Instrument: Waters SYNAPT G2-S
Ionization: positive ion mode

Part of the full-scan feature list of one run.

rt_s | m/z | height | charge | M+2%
361 | 174.0897 | 3.7e2 | - | -
361 | 187.1258 | 3.5e2 | - | -
365 | 325.2105 | 6.1e2 | - | -
365 | 577.3679 | 6.0e2 | - | -
365 | 177.1277 | 3.9e2 | - | -
365 | 118.0646 | 2.8e2 | - | -
369 | 395.1649 | 5.9e2 | - | -
369 | 234.1855 | 4.7e2 | - | -
369 | 212.1632 | 3.2e2 | - | -
374 | 687.3128 | 7.0e2 | - | -
374 | 359.2392 | 5.7e2 | - | -
374 | 379.1942 | 3.7e2 | - | -
377 | 167.1540 | 5.0e2 | - | -
377 | 315.1775 | 4.2e2 | - | -
377 | 207.1491 | 4.1e2 | - | -
381 | 578.3326 | 7.2e2 | - | -
381 | 804.2403 | 6.8e2 | 1 | -
381 | 666.3827 | 5.8e2 | - | -
381 | 459.2730 | 4.0e2 | - | -
381 | 754.4424 | 3.3e2 | - | -
381 | 240.9859 | 2.9e2 | - | -
381 | 665.4213 | 2.7e2 | - | -
385 | 188.1273 | 6.0e2 | - | -
385 | 241.2346 | 4.4e2 | - | -
385 | 546.3976 | 4.0e2 | - | -
385 | 710.4100 | 3.9e2 | - | -
385 | 200.9895 | 3.4e2 | - | -
385 | 401.2364 | 2.6e2 | - | -
389 | 174.0900 | 4.5e2 | - | -
394 | 363.1597 | 7.0e2 | - | -
394 | 534.3064 | 6.3e2 | - | -
394 | 402.2316 | 5.9e2 | - | -
394 | 476.3032 | 5.4e2 | - | -
394 | 211.1793 | 3.9e2 | - | -
397 | 209.9152 | 6.7e2 | - | -
397 | 688.2119 | 5.6e2 | - | -
397 | 652.4070 | 5.6e2 | - | -
397 | 740.4602 | 4.2e2 | - | -
397 | 259.2818 | 3.5e2 | - | -
402 | 162.0084 | 6.4e2 | - | -
